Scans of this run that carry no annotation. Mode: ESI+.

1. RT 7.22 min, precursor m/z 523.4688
data <- data.frame(MZ = c(95.085, 165.166, 192.950, 196.863, 246.999, 287.202, 308.113, 446.179, 521.277, 523.468),
  RelativeIntensity = c(10, 10, 13, 9, 12, 9, 8, 7, 11, 100))

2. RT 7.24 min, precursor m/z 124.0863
data <- data.frame(MZ = c(123.084, 123.963, 124.043, 124.087),
  RelativeIntensity = c(18, 7, 13, 100))

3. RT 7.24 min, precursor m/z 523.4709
data <- data.frame(MZ = c(95.084, 109.103, 127.150, 162.886, 223.095, 242.287, 305.282, 374.220, 520.566, 523.468),
  RelativeIntensity = c(8, 8, 6, 11, 8, 5, 5, 5, 6, 100))

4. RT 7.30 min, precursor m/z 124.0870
data <- data.frame(MZ = c(123.801, 123.965, 124.086, 124.546),
  RelativeIntensity = c(7, 13, 100, 3))

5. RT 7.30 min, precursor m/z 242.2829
data <- data.frame(MZ = c(182.914, 242.284),
  RelativeIntensity = c(10, 100))

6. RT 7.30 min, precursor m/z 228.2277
data <- data.frame(MZ = c(149.077, 228.230),
  RelativeIntensity = c(11, 100))

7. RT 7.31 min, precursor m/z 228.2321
data <- data.frame(MZ = c(167.104, 228.231),
  RelativeIntensity = c(4, 100))

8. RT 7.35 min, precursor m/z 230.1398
data <- data.frame(MZ = c(149.079, 230.137),
  RelativeIntensity = c(17, 100))

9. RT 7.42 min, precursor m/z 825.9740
data <- data.frame(MZ = c(194.994, 229.920, 237.097, 286.970, 288.917, 293.163, 535.217, 693.956, 739.429, 825.972),
  RelativeIntensity = c(10, 9, 12, 11, 8, 8, 9, 16, 22, 100))

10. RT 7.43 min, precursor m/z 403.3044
data <- data.frame(MZ = c(171.139, 247.178, 331.011, 331.081, 345.267, 385.345, 387.183),
  RelativeIntensity = c(100, 16, 24, 8, 16, 38, 31))

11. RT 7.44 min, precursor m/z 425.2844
data <- data.frame(MZ = c(123.113, 186.981, 224.174, 260.149, 419.984, 422.309, 423.244, 423.276, 423.365, 425.285),
  RelativeIntensity = c(7, 4, 6, 6, 5, 6, 8, 7, 6, 100))

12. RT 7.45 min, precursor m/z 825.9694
data <- data.frame(MZ = c(247.933, 297.139, 314.268, 327.301, 337.902, 469.914, 568.129, 740.392, 768.497, 825.967),
  RelativeIntensity = c(24, 16, 17, 15, 18, 32, 14, 15, 21, 100))

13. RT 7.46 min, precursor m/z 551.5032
data <- data.frame(MZ = c(109.099, 188.151, 201.970, 233.978, 251.923, 263.058, 280.028, 551.500),
  RelativeIntensity = c(15, 6, 11, 12, 10, 10, 8, 100))

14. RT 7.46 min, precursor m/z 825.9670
data <- data.frame(MZ = c(216.996, 256.962, 299.229, 423.201, 427.919, 449.897, 523.468, 740.465, 823.625, 825.974),
  RelativeIntensity = c(15, 12, 13, 13, 14, 14, 13, 17, 12, 100))

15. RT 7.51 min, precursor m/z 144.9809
data <- data.frame(MZ = c(103.954, 121.934, 121.965, 124.955, 131.962, 144.980),
  RelativeIntensity = c(21, 8, 100, 14, 4, 98))

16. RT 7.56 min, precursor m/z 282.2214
data <- data.frame(MZ = c(80.946, 95.083, 165.888, 177.157, 212.179, 280.162, 282.221),
  RelativeIntensity = c(6, 14, 8, 9, 8, 12, 100))

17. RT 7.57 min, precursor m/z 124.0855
data <- data.frame(MZ = c(123.955, 124.087),
  RelativeIntensity = c(1, 100))

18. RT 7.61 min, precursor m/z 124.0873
data <- data.frame(MZ = c(115.964, 124.084),
  RelativeIntensity = c(5, 100))

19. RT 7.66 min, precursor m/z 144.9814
data <- data.frame(MZ = c(85.043, 103.958, 121.966, 123.967, 144.978),
  RelativeIntensity = c(15, 31, 100, 16, 80))

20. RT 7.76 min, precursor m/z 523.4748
data <- data.frame(MZ = c(95.087, 97.103, 99.080, 151.144, 224.003, 263.859, 283.272, 433.314, 507.416, 523.471),
  RelativeIntensity = c(14, 16, 8, 14, 10, 8, 9, 10, 13, 100))

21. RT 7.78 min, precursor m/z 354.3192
data <- data.frame(MZ = c(99.062, 113.077, 200.849, 231.136, 296.297, 313.309, 324.187, 331.300, 349.307, 354.324),
  RelativeIntensity = c(28, 21, 15, 23, 16, 15, 23, 93, 19, 100))

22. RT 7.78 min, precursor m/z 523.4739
data <- data.frame(MZ = c(83.085, 95.086, 110.102, 123.111, 167.972, 177.163, 263.124, 477.402, 521.291, 523.466),
  RelativeIntensity = c(10, 9, 9, 11, 7, 7, 7, 10, 7, 100))

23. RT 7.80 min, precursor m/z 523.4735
data <- data.frame(MZ = c(111.108, 162.910, 219.094, 225.224, 328.209, 342.317, 381.314, 407.881, 459.260, 523.468),
  RelativeIntensity = c(8, 4, 11, 7, 6, 6, 8, 6, 3, 100))

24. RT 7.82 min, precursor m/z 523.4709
data <- data.frame(MZ = c(109.100, 111.115, 162.904, 166.901, 207.214, 225.222, 251.146, 381.299, 521.283, 523.469),
  RelativeIntensity = c(7, 11, 11, 9, 11, 6, 10, 6, 8, 100))

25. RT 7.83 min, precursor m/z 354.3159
data <- data.frame(MZ = c(177.160, 235.237, 285.248, 309.216, 313.297, 315.305, 331.302, 332.309, 352.292, 354.311),
  RelativeIntensity = c(19, 17, 18, 9, 15, 9, 100, 34, 14, 28))

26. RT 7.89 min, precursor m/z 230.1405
data <- data.frame(MZ = c(189.974),
  RelativeIntensity = c(100))

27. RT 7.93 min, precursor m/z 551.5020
data <- data.frame(MZ = c(109.109, 203.126, 226.224, 298.344, 350.395, 409.258, 410.758, 509.132, 549.306, 551.504),
  RelativeIntensity = c(19, 13, 14, 16, 11, 12, 13, 11, 8, 100))

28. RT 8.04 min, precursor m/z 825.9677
data <- data.frame(MZ = c(263.900, 307.907, 342.788, 507.169, 507.265, 559.927, 583.395, 693.936, 768.492, 825.968),
  RelativeIntensity = c(13, 12, 10, 17, 13, 11, 10, 17, 9, 100))

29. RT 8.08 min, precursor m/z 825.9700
data <- data.frame(MZ = c(177.125, 198.973, 246.915, 266.886, 509.194, 545.934, 579.938, 767.486, 768.461, 825.965),
  RelativeIntensity = c(16, 20, 15, 13, 10, 14, 12, 11, 12, 100))

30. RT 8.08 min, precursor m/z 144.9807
data <- data.frame(MZ = c(103.952, 121.964, 131.949, 144.979),
  RelativeIntensity = c(28, 57, 35, 100))

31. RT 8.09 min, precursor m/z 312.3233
data <- data.frame(MZ = c(195.097, 198.224, 270.276, 312.319),
  RelativeIntensity = c(12, 4, 16, 100))

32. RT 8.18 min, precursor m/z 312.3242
data <- data.frame(MZ = c(107.964, 157.120, 171.145, 183.212, 244.849, 252.103, 270.281, 297.158, 310.206, 312.320),
  RelativeIntensity = c(23, 23, 30, 23, 23, 23, 24, 25, 30, 100))

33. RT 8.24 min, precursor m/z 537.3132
data <- data.frame(MZ = c(176.904, 182.045, 209.077, 225.213, 282.273, 299.297, 381.203, 535.287, 537.306),
  RelativeIntensity = c(2, 4, 6, 3, 3, 3, 4, 3, 100))

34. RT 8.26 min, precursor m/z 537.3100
data <- data.frame(MZ = c(254.207, 281.314, 295.153, 299.290, 372.965, 409.225, 413.208, 517.289, 520.117, 537.308),
  RelativeIntensity = c(4, 5, 9, 3, 7, 3, 2, 6, 4, 100))

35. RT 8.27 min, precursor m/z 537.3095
data <- data.frame(MZ = c(253.063, 281.298, 282.277, 283.283, 327.186, 364.165, 480.310),
  RelativeIntensity = c(62, 52, 80, 58, 53, 25, 100))

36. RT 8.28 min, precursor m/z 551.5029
data <- data.frame(MZ = c(95.083, 177.108, 235.238, 277.211, 321.241, 391.128, 481.942, 549.286, 549.330, 551.503),
  RelativeIntensity = c(21, 13, 16, 13, 18, 17, 12, 16, 21, 100))

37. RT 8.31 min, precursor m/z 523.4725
data <- data.frame(MZ = c(109.089, 112.114, 117.089, 123.119, 135.970, 235.101, 243.231, 251.091, 453.177, 523.470),
  RelativeIntensity = c(8, 7, 9, 9, 7, 11, 6, 10, 5, 100))

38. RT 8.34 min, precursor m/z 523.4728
data <- data.frame(MZ = c(91.059, 110.106, 170.158, 207.202, 224.989, 300.266, 310.041, 410.795, 504.477, 523.474),
  RelativeIntensity = c(21, 18, 15, 16, 16, 17, 19, 14, 16, 100))

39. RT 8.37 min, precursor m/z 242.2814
data <- data.frame(MZ = c(161.964, 242.282),
  RelativeIntensity = c(10, 100))

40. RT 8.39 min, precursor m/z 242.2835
data <- data.frame(MZ = c(240.285, 242.282),
  RelativeIntensity = c(20, 100))

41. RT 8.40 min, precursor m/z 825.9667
data <- data.frame(MZ = c(211.928, 216.983, 243.900, 319.920, 501.236, 581.940, 693.963, 695.923, 761.414, 823.058),
  RelativeIntensity = c(80, 80, 79, 84, 96, 100, 77, 80, 88, 86))

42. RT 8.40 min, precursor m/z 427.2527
data <- data.frame(MZ = c(127.115, 179.995, 210.994, 213.003, 214.978, 229.001, 263.065, 265.065, 281.078, 427.249),
  RelativeIntensity = c(11, 16, 11, 16, 12, 26, 15, 13, 18, 100))

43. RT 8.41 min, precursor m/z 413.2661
data <- data.frame(MZ = c(109.102, 119.076, 160.054, 181.116, 189.011, 301.121, 308.868, 411.061, 413.266),
  RelativeIntensity = c(18, 13, 5, 12, 12, 8, 4, 8, 100))

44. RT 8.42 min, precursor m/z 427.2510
data <- data.frame(MZ = c(109.101, 127.115, 167.031, 182.992, 197.009, 205.019, 248.065, 267.267, 283.071, 427.249),
  RelativeIntensity = c(17, 17, 17, 32, 26, 20, 17, 17, 22, 100))

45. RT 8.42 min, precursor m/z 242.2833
data <- data.frame(MZ = c(184.888, 242.283),
  RelativeIntensity = c(12, 100))

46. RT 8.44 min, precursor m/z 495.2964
data <- data.frame(MZ = c(171.013, 274.795, 342.774, 362.185, 388.853, 394.158, 492.471, 493.265, 493.795, 495.300),
  RelativeIntensity = c(2, 4, 3, 5, 2, 4, 3, 3, 2, 100))

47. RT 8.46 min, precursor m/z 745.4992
data <- data.frame(MZ = c(175.137, 195.000, 195.960, 233.173, 255.117, 349.265, 413.263, 551.499, 573.471, 745.508),
  RelativeIntensity = c(17, 100, 11, 10, 13, 8, 8, 8, 11, 60))

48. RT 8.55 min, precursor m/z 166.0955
data <- data.frame(MZ = c(165.122, 165.972, 166.004, 166.046, 166.099),
  RelativeIntensity = c(17, 14, 12, 11, 100))

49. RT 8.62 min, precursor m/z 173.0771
data <- data.frame(MZ = c(172.088, 173.047, 173.078, 173.148),
  RelativeIntensity = c(13, 13, 100, 4))

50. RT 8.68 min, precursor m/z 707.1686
data <- data.frame(MZ = c(87.047, 117.088, 167.047, 372.103, 435.139, 461.296, 537.490, 538.475, 703.572, 707.171),
  RelativeIntensity = c(12, 19, 12, 14, 12, 14, 25, 14, 13, 100))

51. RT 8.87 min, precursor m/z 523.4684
data <- data.frame(MZ = c(101.056, 109.106, 250.079, 272.128, 352.992, 353.273, 463.190, 485.181, 521.298, 523.461),
  RelativeIntensity = c(39, 100, 36, 41, 61, 73, 36, 37, 37, 41))

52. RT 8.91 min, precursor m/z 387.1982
data <- data.frame(MZ = c(250.995, 338.358, 339.341, 340.339, 341.189, 343.122, 385.180, 385.248, 387.194),
  RelativeIntensity = c(5, 13, 9, 15, 17, 8, 5, 13, 100))

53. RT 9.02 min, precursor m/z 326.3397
data <- data.frame(MZ = c(97.099, 99.050, 167.142, 238.246, 261.892, 280.903, 289.199, 311.173, 324.189, 326.340),
  RelativeIntensity = c(30, 14, 24, 20, 13, 26, 7, 18, 14, 100))

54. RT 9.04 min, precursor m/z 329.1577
data <- data.frame(MZ = c(190.874, 230.133, 281.898, 288.990, 303.053, 327.214, 327.290, 327.321, 329.155),
  RelativeIntensity = c(19, 22, 16, 20, 17, 24, 19, 11, 100))

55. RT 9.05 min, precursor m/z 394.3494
data <- data.frame(MZ = c(273.143, 322.240, 323.262, 336.160),
  RelativeIntensity = c(79, 100, 67, 87))

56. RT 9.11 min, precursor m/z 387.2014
data <- data.frame(MZ = c(80.946, 197.089, 245.016, 266.901, 342.195, 349.314, 385.181, 385.250),
  RelativeIntensity = c(78, 33, 71, 58, 23, 48, 31, 100))

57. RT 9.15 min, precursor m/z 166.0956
data <- data.frame(MZ = c(124.085, 166.093),
  RelativeIntensity = c(18, 100))

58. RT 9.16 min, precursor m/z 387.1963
data <- data.frame(MZ = c(271.094, 283.134, 283.160, 329.326, 341.153, 341.194, 360.205, 385.185, 385.273, 387.197),
  RelativeIntensity = c(5, 17, 22, 20, 12, 9, 18, 5, 16, 100))

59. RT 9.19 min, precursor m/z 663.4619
data <- data.frame(MZ = c(307.110, 327.077, 383.140, 439.202, 495.261, 496.271, 551.328, 607.391, 608.395, 663.454),
  RelativeIntensity = c(14, 35, 29, 49, 71, 15, 39, 33, 26, 100))

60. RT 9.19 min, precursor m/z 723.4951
data <- data.frame(MZ = c(327.078, 439.202, 495.264, 551.329, 551.499, 552.335, 607.394, 663.455, 664.453, 685.428),
  RelativeIntensity = c(31, 47, 49, 42, 28, 23, 54, 100, 43, 64))

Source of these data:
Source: Staphylococcus aureus
MS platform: maXis
Study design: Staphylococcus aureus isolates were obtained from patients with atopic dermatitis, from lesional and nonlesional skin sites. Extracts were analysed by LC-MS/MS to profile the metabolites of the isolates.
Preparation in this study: Extraction with 50/50 ethyl acetate/methanol, cleanup on Oasis HLB SPE cartridges (30 mg), LC-MS/MS on a maXis instrument.
Extract: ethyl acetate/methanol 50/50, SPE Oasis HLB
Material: bacterial isolate extract
Clinical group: atopic dermatitis
Project: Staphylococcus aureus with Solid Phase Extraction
